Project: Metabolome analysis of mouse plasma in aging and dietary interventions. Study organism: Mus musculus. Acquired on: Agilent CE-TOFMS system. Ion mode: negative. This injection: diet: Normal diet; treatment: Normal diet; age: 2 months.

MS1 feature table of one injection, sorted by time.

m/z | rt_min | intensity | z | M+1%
124.036 | 9.30 | 2.6e3 | - | -
61.254 | 9.30 | 2.2e3 | - | -
120.933 | 9.32 | 2.5e3 | - | -
123.993 | 9.33 | 2.0e3 | - | -
59.945 | 9.34 | 7.9e3 | - | -
58.776 | 9.34 | 4.2e3 | - | -
60.727 | 9.34 | 3.2e3 | - | -
92.336 | 9.35 | 2.7e3 | - | -
61.113 | 9.35 | 2.7e3 | - | -
118.432 | 9.35 | 2.1e3 | - | -
59.567 | 9.37 | 1.8e4 | - | -
59.896 | 9.38 | 8.2e3 | - | -
60.392 | 9.38 | 4.7e3 | - | -
120.409 | 9.38 | 4.5e3 | - | -
92.359 | 9.38 | 2.5e3 | - | -
121.221 | 9.38 | 2.4e3 | - | -
92.133 | 9.39 | 9.5e3 | - | -
60.600 | 9.39 | 3.7e3 | - | -
121.470 | 9.39 | 1.9e3 | - | -
106.025 | 9.39 | 1.8e3 | - | -
59.979 | 9.40 | 1.4e4 | - | -
119.937 | 9.42 | 7.0e3 | - | -
134.044 | 9.42 | 2.4e3 | - | -
92.191 | 9.43 | 4.3e3 | - | -
61.140 | 9.43 | 2.6e3 | - | -
61.190 | 9.43 | 2.4e3 | - | -
61.491 | 9.43 | 1.9e3 | - | -
59.950 | 9.44 | 7.9e3 | - | -
58.972 | 9.44 | 4.3e3 | - | -
120.882 | 9.44 | 2.7e3 | - | -
152.064 | 9.44 | 2.1e3 | - | -
60.243 | 9.45 | 6.0e3 | - | -
120.377 | 9.45 | 4.8e3 | - | -
94.990 | 9.45 | 2.4e3 | - | -
121.573 | 9.45 | 1.7e3 | - | -
60.338 | 9.48 | 5.1e3 | - | -
58.941 | 9.48 | 4.5e3 | - | -
123.989 | 9.48 | 1.9e3 | - | -
150.048 | 9.48 | 1.6e3 | - | -
59.983 | 9.49 | 1.5e4 | - | -
61.463 | 9.49 | 1.9e3 | - | -
60.691 | 9.50 | 3.2e3 | - | -
92.526 | 9.52 | 1.8e3 | - | -
61.313 | 9.53 | 2.1e3 | - | -
58.491 | 9.53 | 1.9e3 | - | -
60.854 | 9.54 | 2.9e3 | - | -
118.312 | 9.54 | 2.0e3 | - | -
118.971 | 9.54 | 1.8e3 | - | -
144.996 | 9.54 | 1.8e3 | - | -
119.618 | 9.55 | 1.4e4 | - | -
60.093 | 9.55 | 1.1e4 | - | -
120.984 | 9.55 | 2.5e3 | - | -
61.605 | 9.56 | 1.7e3 | - | -
60.184 | 9.57 | 7.0e3 | - | -
120.345 | 9.57 | 5.0e3 | - | -
60.673 | 9.57 | 3.4e3 | - | -
118.104 | 9.57 | 2.1e3 | - | -
60.799 | 9.59 | 2.9e3 | - | -
60.908 | 9.59 | 2.6e3 | - | -
118.540 | 9.59 | 1.9e3 | - | -
119.503 | 9.60 | 1.9e4 | - | -
123.993 | 9.60 | 2.0e3 | - | -
61.655 | 9.60 | 1.6e3 | - | -
119.479 | 9.62 | 2.0e4 | - | -
120.179 | 9.63 | 7.6e3 | - | -
60.166 | 9.63 | 7.2e3 | - | -
92.413 | 9.63 | 2.5e3 | - | -
61.245 | 9.64 | 2.2e3 | - | -
194.989 | 9.64 | 2.0e3 | - | -
150.048 | 9.64 | 1.7e3 | - | -
120.600 | 9.65 | 3.6e3 | - | -
118.755 | 9.65 | 1.8e3 | - | -
60.994 | 9.67 | 1.9e4 | - | -
94.018 | 9.67 | 4.1e3 | - | -
118.534 | 9.67 | 1.9e3 | - | -
118.489 | 9.68 | 2.0e3 | - | -
92.191 | 9.69 | 4.1e3 | - | -
58.598 | 9.69 | 3.8e3 | - | -
77.993 | 9.69 | 3.2e3 | - | -
61.304 | 9.69 | 2.1e3 | - | -
118.451 | 9.69 | 1.9e3 | - | -
58.820 | 9.71 | 4.3e3 | - | -
58.856 | 9.72 | 4.5e3 | - | -
60.936 | 9.72 | 2.5e3 | - | -
60.121 | 9.73 | 8.5e3 | - | -
60.297 | 9.73 | 5.7e3 | - | -
61.145 | 9.73 | 2.4e3 | - | -
137.048 | 9.73 | 2.4e3 | - | -
118.135 | 9.74 | 2.0e3 | - | -
60.328 | 9.75 | 5.4e3 | - | -
92.336 | 9.75 | 2.7e3 | - | -
123.989 | 9.75 | 2.0e3 | - | -
118.812 | 9.76 | 1.6e3 | - | -
58.905 | 9.77 | 4.2e3 | - | -
120.830 | 9.78 | 2.9e3 | - | -
92.314 | 9.78 | 2.8e3 | - | -
60.211 | 9.79 | 6.4e3 | - | -
118.933 | 9.79 | 1.9e3 | - | -
118.653 | 9.79 | 1.8e3 | - | -
118.857 | 9.79 | 1.6e3 | - | -
60.745 | 9.81 | 3.3e3 | - | -
103.005 | 9.82 | 8.2e3 | - | -
61.664 | 9.83 | 1.5e3 | - | -
92.191 | 9.85 | 4.1e3 | - | -
124.036 | 9.85 | 2.6e3 | - | -
92.314 | 9.86 | 2.8e3 | - | -
194.989 | 9.86 | 1.9e3 | - | -
60.166 | 9.87 | 7.4e3 | - | -
118.173 | 9.87 | 2.0e3 | - | -
60.184 | 9.88 | 6.9e3 | - | -
121.792 | 9.88 | 1.6e3 | - | -
60.899 | 9.89 | 2.7e3 | - | -
118.831 | 9.91 | 1.6e3 | - | -
119.516 | 9.92 | 1.8e4 | - | -
61.117 | 9.92 | 2.8e3 | - | -
59.923 | 9.94 | 8.2e3 | - | -
62.030 | 9.94 | 2.4e3 | - | -
123.990 | 9.94 | 1.8e3 | - | -
92.133 | 9.95 | 9.6e3 | - | -
144.996 | 9.95 | 1.9e3 | - | -
121.663 | 9.95 | 1.6e3 | - | -
120.243 | 9.96 | 5.8e3 | - | -
106.021 | 9.96 | 1.9e3 | - | -
118.540 | 9.96 | 1.7e3 | - | -
120.211 | 9.97 | 6.3e3 | - | -
61.190 | 9.97 | 2.4e3 | - | -
61.413 | 9.97 | 1.9e3 | - | -
61.509 | 9.97 | 1.8e3 | - | -
150.048 | 9.97 | 1.5e3 | - | -
191.020 | 9.98 | 1.1e4 | - | -
60.283 | 9.98 | 5.4e3 | - | -
91.004 | 9.98 | 4.9e3 | - | -
118.907 | 9.98 | 1.6e3 | - | -
59.630 | 9.99 | 1.5e4 | - | -
122.042 | 9.99 | 2.8e3 | - | -
121.214 | 9.99 | 2.5e3 | - | -
61.619 | 9.99 | 1.6e3 | - | -
119.886 | 10.01 | 7.7e3 | - | -
173.009 | 10.02 | 1.7e4 | - | -
60.940 | 10.02 | 2.5e3 | - | -
92.336 | 10.03 | 3.0e3 | - | -
62.024 | 10.03 | 2.3e3 | - | -
180.088 | 10.03 | 1.6e3 | - | -
118.933 | 10.04 | 1.7e3 | - | -
106.025 | 10.04 | 1.7e3 | - | -
94.988 | 10.05 | 2.0e3 | - | -
60.872 | 10.06 | 2.7e3 | - | -
92.414 | 10.07 | 2.3e3 | - | -
121.548 | 10.07 | 1.7e3 | - | -
60.184 | 10.08 | 6.8e3 | - | -
92.191 | 10.08 | 4.6e3 | - | -
61.208 | 10.09 | 2.3e3 | - | -
118.318 | 10.09 | 2.1e3 | - | -
61.669 | 10.09 | 1.6e3 | - | -
61.765 | 10.09 | 1.5e3 | - | -
120.229 | 10.11 | 6.1e3 | - | -
58.834 | 10.11 | 4.4e3 | - | -
60.446 | 10.11 | 4.3e3 | - | -
58.883 | 10.11 | 4.0e3 | - | -
92.229 | 10.11 | 3.9e3 | - | -
121.176 | 10.11 | 2.4e3 | - | -
152.064 | 10.11 | 2.0e3 | - | -
62.028 | 10.12 | 2.2e3 | - | -
118.927 | 10.12 | 1.8e3 | - | -
210.009 | 10.15 | 9.5e3 | - | -
165.019 | 10.15 | 4.7e3 | - | -
104.000 | 10.15 | 2.6e3 | - | -
682.023 | 10.15 | 2.1e3 | - | -
137.044 | 10.15 | 1.6e3 | - | -
60.256 | 10.16 | 5.9e3 | - | -
94.992 | 10.17 | 2.0e3 | - | -
92.358 | 10.18 | 2.6e3 | - | -
119.530 | 10.19 | 1.8e4 | - | -
58.615 | 10.19 | 3.8e3 | - | -
60.650 | 10.19 | 3.4e3 | - | -
60.700 | 10.19 | 3.2e3 | - | -
106.021 | 10.19 | 1.8e3 | - | -
60.324 | 10.21 | 5.1e3 | - | -
58.972 | 10.21 | 4.4e3 | - | -
92.336 | 10.21 | 2.8e3 | - | -
99.008 | 10.22 | 8.6e3 | - | -
60.117 | 10.23 | 8.8e3 | - | -
58.669 | 10.23 | 4.1e3 | - | -
121.253 | 10.23 | 2.4e3 | - | -
194.989 | 10.23 | 1.9e3 | - | -
115.002 | 10.24 | 9.3e3 | - | -
60.365 | 10.24 | 4.8e3 | - | -
120.639 | 10.24 | 3.5e3 | - | -
62.032 | 10.24 | 2.3e3 | - | -
137.048 | 10.24 | 1.8e3 | - | -
58.551 | 10.25 | 3.2e3 | - | -
61.327 | 10.25 | 2.1e3 | - | -
118.958 | 10.25 | 1.7e3 | - | -
92.133 | 10.26 | 9.2e3 | - | -
92.314 | 10.26 | 2.9e3 | - | -
294.982 | 10.27 | 1.6e3 | - | -
58.713 | 10.30 | 4.3e3 | - | -
152.059 | 10.30 | 1.9e3 | - | -
61.591 | 10.30 | 1.7e3 | - | -
96.974 | 10.31 | 2.0e3 | - | -
